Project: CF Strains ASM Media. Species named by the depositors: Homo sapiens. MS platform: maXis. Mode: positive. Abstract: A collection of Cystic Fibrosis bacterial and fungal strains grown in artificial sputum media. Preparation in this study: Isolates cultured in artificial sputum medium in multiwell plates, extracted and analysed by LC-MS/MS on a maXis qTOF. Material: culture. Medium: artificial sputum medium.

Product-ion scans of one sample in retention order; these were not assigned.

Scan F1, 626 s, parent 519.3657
m_z 118.089 | height 12
m_z 136.053 | height 10
m_z 152.061 | height 11
m_z 195.102 | height 12
m_z 218.164 | height 12
m_z 232.130 | height 10
m_z 251.048 | height 27
m_z 307.111 | height 12
m_z 310.259 | height 13
m_z 363.170 | height 32
m_z 364.185 | height 12
m_z 407.247 | height 27
m_z 408.246 | height 17
m_z 475.316 | height 11
m_z 516.376 | height 13
m_z 517.381 | height 17
m_z 517.451 | height 21
m_z 519.364 | height 100

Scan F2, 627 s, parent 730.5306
m_z 95.096 | height 12
m_z 117.095 | height 9
m_z 123.118 | height 9
m_z 179.892 | height 13
m_z 184.073 | height 100
m_z 268.048 | height 11
m_z 368.140 | height 10
m_z 409.175 | height 11
m_z 426.258 | height 10
m_z 522.415 | height 10
m_z 550.353 | height 10
m_z 586.479 | height 11
m_z 589.518 | height 37
m_z 589.582 | height 10
m_z 590.524 | height 18
m_z 591.501 | height 18
m_z 687.406 | height 11
m_z 727.525 | height 11

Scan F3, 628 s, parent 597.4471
m_z 97.052 | height 11
m_z 144.108 | height 12
m_z 177.114 | height 15
m_z 203.135 | height 11
m_z 264.123 | height 16
m_z 264.265 | height 20
m_z 264.312 | height 11
m_z 283.268 | height 15
m_z 295.174 | height 11
m_z 310.315 | height 18
m_z 311.310 | height 28
m_z 319.223 | height 100
m_z 320.228 | height 36
m_z 452.417 | height 11
m_z 488.301 | height 13
m_z 595.452 | height 45
m_z 595.485 | height 24
m_z 597.445 | height 29

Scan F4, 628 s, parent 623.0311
m_z 264.266 | height 60
m_z 265.276 | height 33
m_z 270.095 | height 29
m_z 279.232 | height 36
m_z 282.277 | height 100
m_z 339.283 | height 27
m_z 366.367 | height 27
m_z 455.985 | height 40
m_z 466.358 | height 29
m_z 475.994 | height 40
m_z 477.994 | height 61
m_z 494.793 | height 28
m_z 540.003 | height 75
m_z 558.022 | height 33
m_z 619.379 | height 37
m_z 620.369 | height 36
m_z 621.420 | height 29
m_z 623.031 | height 93

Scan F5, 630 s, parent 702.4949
m_z 87.047 | height 6
m_z 184.074 | height 100
m_z 185.079 | height 12
m_z 186.126 | height 7
m_z 235.156 | height 6
m_z 244.155 | height 6
m_z 293.708 | height 6
m_z 309.133 | height 8
m_z 366.326 | height 6
m_z 380.388 | height 7
m_z 562.494 | height 8
m_z 563.503 | height 51
m_z 564.503 | height 14
m_z 605.566 | height 9
m_z 646.467 | height 8
m_z 669.020 | height 5
m_z 698.433 | height 8
m_z 700.479 | height 8

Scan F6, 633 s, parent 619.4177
m_z 82.067 | height 30
m_z 264.270 | height 52
m_z 264.312 | height 23
m_z 265.271 | height 38
m_z 293.173 | height 25
m_z 338.345 | height 31
m_z 380.319 | height 26
m_z 393.974 | height 38
m_z 426.314 | height 25
m_z 475.992 | height 30
m_z 477.981 | height 53
m_z 497.268 | height 27
m_z 508.291 | height 27
m_z 558.016 | height 26
m_z 559.519 | height 32
m_z 562.421 | height 34
m_z 592.413 | height 24
m_z 619.419 | height 100

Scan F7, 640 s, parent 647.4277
m_z 110.096 | height 10
m_z 117.095 | height 15
m_z 120.072 | height 11
m_z 175.131 | height 9
m_z 264.270 | height 100
m_z 265.269 | height 29
m_z 278.309 | height 10
m_z 282.279 | height 34
m_z 285.165 | height 9
m_z 325.208 | height 10
m_z 363.255 | height 9
m_z 391.242 | height 13
m_z 462.520 | height 10
m_z 519.399 | height 10
m_z 535.306 | height 10
m_z 592.376 | height 9
m_z 644.522 | height 9
m_z 647.430 | height 47

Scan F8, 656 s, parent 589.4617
m_z 141.157 | height 10
m_z 239.175 | height 9
m_z 252.267 | height 9
m_z 264.265 | height 11
m_z 271.175 | height 11
m_z 279.225 | height 11
m_z 306.288 | height 9
m_z 336.215 | height 9
m_z 351.295 | height 10
m_z 367.171 | height 18
m_z 372.259 | height 11
m_z 425.397 | height 9
m_z 435.336 | height 11
m_z 479.295 | height 9
m_z 513.350 | height 14
m_z 521.262 | height 12
m_z 586.516 | height 11
m_z 587.550 | height 100

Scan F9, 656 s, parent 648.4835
m_z 190.123 | height 18
m_z 205.126 | height 13
m_z 211.065 | height 12
m_z 245.116 | height 15
m_z 264.267 | height 100
m_z 265.275 | height 28
m_z 280.262 | height 14
m_z 282.284 | height 14
m_z 286.145 | height 35
m_z 304.157 | height 27
m_z 322.165 | height 45
m_z 350.168 | height 15
m_z 379.233 | height 16
m_z 406.227 | height 22
m_z 490.349 | height 16
m_z 535.319 | height 21
m_z 536.354 | height 14
m_z 648.474 | height 29

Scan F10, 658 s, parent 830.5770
m_z 87.046 | height 10
m_z 145.084 | height 12
m_z 203.130 | height 13
m_z 240.920 | height 10
m_z 247.111 | height 10
m_z 303.989 | height 10
m_z 313.176 | height 13
m_z 334.164 | height 17
m_z 339.148 | height 10
m_z 350.171 | height 12
m_z 369.357 | height 10
m_z 584.452 | height 11
m_z 589.466 | height 13
m_z 765.512 | height 10
m_z 770.549 | height 10
m_z 824.254 | height 12
m_z 828.559 | height 30
m_z 830.576 | height 100

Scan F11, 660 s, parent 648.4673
m_z 149.059 | height 22
m_z 190.122 | height 26
m_z 193.051 | height 31
m_z 211.059 | height 35
m_z 229.072 | height 30
m_z 264.269 | height 100
m_z 265.271 | height 14
m_z 286.143 | height 46
m_z 294.137 | height 16
m_z 304.151 | height 19
m_z 332.223 | height 20
m_z 363.178 | height 19
m_z 378.223 | height 17
m_z 407.214 | height 14
m_z 475.305 | height 21
m_z 536.321 | height 14
m_z 587.418 | height 26
m_z 588.429 | height 15

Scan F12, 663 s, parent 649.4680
m_z 190.125 | height 19
m_z 229.068 | height 17
m_z 245.121 | height 13
m_z 264.268 | height 88
m_z 265.272 | height 23
m_z 268.136 | height 16
m_z 282.280 | height 32
m_z 286.144 | height 28
m_z 304.155 | height 22
m_z 378.227 | height 13
m_z 406.219 | height 12
m_z 535.322 | height 16
m_z 536.328 | height 19
m_z 537.341 | height 21
m_z 589.541 | height 11
m_z 647.444 | height 100
m_z 647.612 | height 13
m_z 649.461 | height 94
